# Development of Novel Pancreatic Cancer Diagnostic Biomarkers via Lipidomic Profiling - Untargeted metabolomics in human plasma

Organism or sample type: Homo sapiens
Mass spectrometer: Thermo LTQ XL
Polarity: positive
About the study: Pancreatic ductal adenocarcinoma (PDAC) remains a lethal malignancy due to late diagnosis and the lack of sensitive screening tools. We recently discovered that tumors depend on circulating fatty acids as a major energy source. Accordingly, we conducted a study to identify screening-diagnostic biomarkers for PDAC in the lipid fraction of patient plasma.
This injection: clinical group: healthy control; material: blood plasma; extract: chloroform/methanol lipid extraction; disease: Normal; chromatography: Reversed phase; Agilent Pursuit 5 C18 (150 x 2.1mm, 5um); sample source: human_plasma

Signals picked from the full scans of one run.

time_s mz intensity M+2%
13 185.116 3.7e5 -
30 205.085 4.6e5 -
49 149.023 4.9e5 -
54 205.085 4.5e5 -
63 115.232 6.1e5 -
63 121.122 3.4e7 -
63 62.068 5.7e5 -
66 80.947 2.0e6 -
66 138.906 1.3e6 -
66 96.921 1.1e6 -
66 162.112 1.7e6 -
66 114.066 1.4e6 -
67 203.052 1.1e7 -
68 116.070 1.1e6 -
68 83.046 6.4e6 -
68 281.171 2.4e6 -
68 136.047 1.2e6 -
70 217.104 2.8e6 -
71 216.922 1.5e6 -
73 219.026 4.0e6 -
73 301.140 2.6e6 -
73 140.068 1.5e6 -
74 225.033 1.0e6 -
74 90.976 3.7e6 -
75 158.963 3.6e6 -
75 226.951 3.3e6 -
75 118.086 3.2e6 -
75 242.924 1.7e6 -
75 106.950 1.3e6 -
75 174.937 9.9e5 -
78 414.214 1.3e6 -
79 157.083 1.6e6 -
80 132.101 6.9e6 -
80 166.085 2.4e6 -
82 245.135 2.0e6 -
84 145.016 1.4e6 -
84 205.074 1.4e6 -
90 229.140 2.5e6 -
90 207.158 2.3e6 -
90 163.132 1.4e6 -
93 359.202 2.0e6 -
93 391.228 1.6e6 -
94 283.150 9.0e5 -
98 104.114 1.0e6 -
100 405.244 9.8e5 -
100 373.218 7.0e5 -
104 376.258 4.2e7 -
104 121.122 3.0e7 -
104 103.111 1.5e7 -
104 61.064 9.5e6 -
104 79.075 3.5e6 -
104 399.243 2.3e6 -
105 378.265 1.0e6 -
107 393.285 2.5e7 -
107 398.239 1.1e7 -
109 421.316 6.0e5 -
119 286.142 1.4e6 -
123 317.171 8.0e5 -
126 316.247 1.1e6 -
126 260.193 5.0e5 -
129 189.096 4.5e5 -
131 135.101 1.0e6 -
132 83.046 4.9e5 -
137 260.236 2.8e6 -
138 358.200 5.4e5 -
138 83.046 4.6e5 -
143 157.083 7.8e5 -
143 83.046 4.8e5 -
143 189.096 4.5e5 -
143 121.122 2.7e7 -
143 205.085 5.2e5 -
149 199.168 6.1e5 -
160 274.273 6.3e5 -
166 185.117 4.3e5 -
169 288.288 6.3e6 -
171 289.292 1.0e6 -
175 259.189 1.5e7 -
175 281.171 6.3e6 -
175 260.236 3.0e6 -
175 276.216 1.3e6 -
175 313.142 1.2e6 -
175 185.116 1.2e6 -
180 121.122 3.2e7 -
180 279.158 1.2e7 -
180 301.140 6.9e6 -
180 205.085 2.9e6 -
180 149.023 1.9e6 -
181 145.016 6.6e5 -
186 415.291 2.0e6 -
186 393.310 2.8e7 3
186 288.289 4.5e6 -
189 290.283 3.6e6 -
191 352.306 9.7e5 -
193 280.161 8.7e5 -
193 145.016 6.2e5 -
196 273.205 9.2e5 -
198 199.168 9.4e6 -
198 287.220 7.9e6 -
198 309.202 7.5e6 -
198 304.247 5.3e6 -
198 111.116 2.1e6 -
203 145.016 4.3e5 -
205 280.161 7.5e5 -
205 329.257 7.3e5 -
205 260.192 5.6e5 -
205 157.083 5.1e5 -
210 490.288 6.0e5 -
211 468.306 2.3e6 -
211 542.322 1.3e6 -
211 104.114 8.2e5 -
212 285.241 7.0e5 -
212 304.247 4.8e5 -
213 309.202 6.6e5 -
216 157.083 4.7e5 -
219 494.322 3.8e6 -
219 516.304 8.9e5 -
222 228.231 6.1e5 -
224 316.319 3.0e6 -
225 568.337 1.5e6 -
226 544.337 2.6e6 -
226 482.322 6.1e5 -
228 520.337 1.1e7 5
229 542.319 1.1e6 -
231 478.290 6.8e5 -
231 288.267 9.2e5 -
233 214.252 1.0e6 -
234 199.168 4.7e5 -
234 281.171 6.0e5 -
234 260.192 4.4e5 -
235 301.140 1.0e6 -
235 344.257 7.7e5 -
235 205.085 4.9e5 -
236 315.252 5.4e5 -
236 275.257 4.5e5 -
236 149.022 4.8e5 -
238 546.353 5.6e5 -
238 518.319 1.9e6 -
241 496.337 3.2e7 4
241 519.322 5.7e5 -
242 270.278 4.6e5 -
246 522.353 1.3e7 4
246 230.247 5.3e6 -
246 242.247 8.2e5 -
247 544.335 1.2e6 -
250 316.319 3.9e6 -
250 318.314 1.5e6 -
252 256.262 8.9e6 -
252 325.309 5.8e6 -
252 279.158 3.7e6 -
252 343.319 3.6e6 -
252 480.343 2.9e6 -
252 365.301 1.9e6 -
253 283.262 8.7e5 -
254 510.353 1.8e6 -
254 301.140 1.4e6 -
257 482.358 4.3e6 -
258 282.278 9.0e6 -
258 228.231 2.0e7 -
258 270.278 3.5e6 -
258 269.225 2.3e6 -
259 346.273 2.4e6 -
261 508.374 1.4e6 -
261 353.265 1.0e6 -
263 284.293 2.4e6 -
263 283.273 1.2e6 -
263 281.171 6.6e5 -
263 149.023 6.5e5 -
265 546.351 3.4e6 -
266 524.368 1.4e7 -
268 342.299 1.2e6 -
270 298.309 1.3e7 -
272 242.247 7.7e6 -
273 228.195 1.0e6 -
274 270.278 1.8e7 -
274 292.260 1.1e6 -
275 324.324 1.1e6 -
276 279.158 3.4e6 -
276 312.325 8.4e5 -
278 424.340 1.4e6 -
279 306.275 3.3e6 -
279 413.264 9.9e6 -
279 284.293 5.2e6 -
280 391.282 2.8e7 -
280 149.023 2.7e6 -
280 167.033 1.1e6 -
282 473.316 2.6e6 -
283 310.309 8.3e6 -
283 371.314 4.7e6 -
284 332.291 4.5e6 -
284 381.296 2.1e6 -
284 393.296 1.9e6 -
285 312.325 3.9e6 -
287 298.309 2.4e6 -
288 256.262 4.5e7 -
288 284.293 6.7e5 -
290 205.085 5.7e5 -
290 336.325 2.5e6 -
290 244.262 8.2e5 -
290 281.171 6.1e5 -
290 230.247 4.8e5 -
292 219.173 6.1e5 -
293 122.125 9.4e5 -
293 199.168 5.8e5 -
293 104.114 4.3e5 -
294 282.278 1.1e6 -
295 325.309 5.8e5 -
296 371.314 3.3e5 -
297 326.340 9.4e6 -
302 270.278 4.8e6 -
302 298.309 1.4e7 -
302 320.291 1.2e6 -
304 340.356 6.7e5 -
304 312.325 1.2e6 -
304 352.356 8.6e5 -
304 135.101 5.0e5 -
305 301.140 9.4e5 -
306 407.384 2.2e6 -
306 281.171 5.4e5 -
306 419.313 1.2e6 -
309 360.322 7.4e6 -
310 675.674 9.8e5 -
311 338.340 3.1e7 -
311 435.358 2.2e7 -
311 457.340 3.2e6 -
311 323.233 1.8e6 -
311 98.984 1.1e6 -
314 340.356 4.3e6 -
315 362.338 7.8e5 -
316 391.282 5.7e5 -
317 284.293 4.1e7 2
317 366.321 1.1e6 -
317 205.085 5.0e5 -
319 149.023 5.3e5 -
321 298.309 1.1e6 -
321 370.330 8.7e5 -
322 354.371 5.0e5 -
323 340.320 6.1e5 -
323 135.101 5.2e5 -
325 281.171 7.0e5 -
325 122.125 7.0e5 -
328 400.340 7.9e5 -
329 195.035 3.1e5 -
332 242.283 6.4e6 -
332 301.140 1.3e6 -
332 425.361 4.2e5 -
332 157.083 3.6e5 -
332 308.293 1.4e6 -
332 372.292 5.3e5 -
333 298.309 5.2e5 -
333 209.051 3.3e5 -
336 429.371 1.5e6 -
336 586.436 5.3e5 -
339 340.356 8.4e5 -
339 396.418 3.7e5 -
340 366.371 5.7e5 -
341 258.278 1.9e7 -
343 675.541 2.2e6 -
343 195.035 2.9e5 -
347 426.356 5.8e5 -
351 701.556 1.7e6 -
351 312.325 4.9e5 -
352 442.352 2.0e6 -
355 494.564 9.0e5 -
355 157.083 2.9e5 -
355 149.022 3.0e5 -
358 209.051 3.1e5 -
358 195.035 2.8e5 -
358 104.114 2.7e5 -
360 730.535 3.4e5 -
361 689.557 6.8e5 -
362 143.045 2.4e5 -
363 205.085 2.1e5 -
364 185.092 3.4e5 -
364 756.550 2.6e5 -
366 83.046 2.2e5 -
368 780.550 9.5e5 -
369 199.168 1.3e5 -
374 782.567 3.0e5 -
374 756.551 2.1e5 -
377 663.451 8.0e5 -
377 703.572 3.5e6 9
382 806.565 6.8e5 -
384 807.570 3.3e5 -
385 379.352 2.2e6 -
385 209.051 1.2e5 -
386 732.550 2.2e5 -
386 729.588 1.7e5 -
389 782.567 9.9e5 12
392 272.293 1.0e5 -
393 808.582 9.0e4 -
395 759.569 5.6e5 -
397 758.566 1.3e6 -
399 780.548 9.7e4 -
403 258.278 1.5e6 -
404 195.035 1.4e5 -
406 766.572 1.4e5 -
406 808.582 2.6e5 -
410 185.092 3.4e5 -
410 143.045 2.4e5 -
410 209.050 2.1e5 -
413 281.171 2.6e5 -
413 452.480 2.6e5 -
413 301.139 3.9e5 -
414 784.581 1.2e6 -
414 792.587 5.0e5 -
414 818.602 2.7e5 -
415 810.597 3.5e5 -
416 369.349 3.1e6 -
416 742.570 1.2e6 -
418 768.587 2.4e6 12
418 772.581 5.0e5 -
420 279.158 7.1e5 -
420 794.602 6.3e5 -
420 731.603 3.5e5 -
420 272.293 2.7e5 -
422 732.606 1.5e5 -
423 834.597 2.3e5 -
423 734.567 1.9e5 -
426 195.035 7.7e4 -
428 760.583 1.3e6 11
431 143.045 2.6e5 -
431 115.014 1.4e5 -
431 157.061 1.2e5 -
431 185.092 3.7e5 -
431 100.998 9.8e4 -
434 810.597 4.4e5 -
436 83.046 2.5e5 -
436 281.171 1.6e5 -
437 301.140 1.6e5 -
439 369.350 1.1e5 -
443 786.598 9.9e5 12
453 185.092 5.0e5 -
453 143.045 3.8e5 -
453 421.399 2.6e5 -
453 272.293 2.2e5 -
453 157.083 2.2e5 -
453 205.085 2.0e5 -
453 391.282 1.9e5 -
454 115.014 1.7e5 -
455 83.046 2.0e5 -
458 812.614 3.6e5 -
465 480.512 1.2e6 -
466 199.168 1.8e5 -
467 205.085 3.3e5 -
467 259.189 1.7e6 -
467 279.158 1.6e6 -
467 135.101 3.9e5 -
467 195.035 2.4e5 -
468 258.278 1.3e6 -
468 391.282 2.8e5 -
468 149.022 3.3e5 -
469 260.192 2.6e5 -
470 115.014 2.5e5 -
477 759.634 4.1e5 -
477 83.046 3.0e5 -
477 785.649 2.4e5 -
479 115.014 2.2e5 -
483 789.617 1.9e5 -
484 788.614 3.7e5 -
485 270.314 2.0e6 -
492 811.666 5.0e5 -
497 508.543 2.5e5 -
499 260.192 2.5e5 -
501 288.316 2.4e5 -
502 205.085 3.1e5 -
504 286.309 1.6e7 -
505 259.281 3.6e5 -
505 83.046 3.2e5 -
507 115.014 2.5e5 -
519 647.456 6.7e5 -
522 279.158 1.6e6 -
525 508.543 2.7e6 -
525 259.281 3.4e5 -
530 391.282 3.1e5 -
532 301.140 2.2e6 -
533 149.022 3.8e5 -
533 258.278 2.4e6 -
533 157.083 6.4e5 -
534 281.171 1.3e6 -
538 463.446 7.2e6 -
546 787.665 3.8e5 -
548 813.682 7.1e5 -
573 258.278 2.5e6 -
573 135.101 3.1e5 -
592 309.202 2.9e5 -
593 286.309 5.6e6 -
605 536.574 1.2e6 -
614 309.202 3.1e5 -
615 391.283 3.6e5 -
617 494.527 3.5e5 -
617 205.085 3.4e5 -
618 149.023 4.0e5 -
622 259.281 4.1e5 -
627 135.101 3.0e5 -
631 815.697 2.9e5 -
633 157.067 2.4e5 -
646 522.595 4.2e5 -
655 122.125 3.8e5 -
661 157.083 6.9e5 -
669 391.283 3.8e5 -
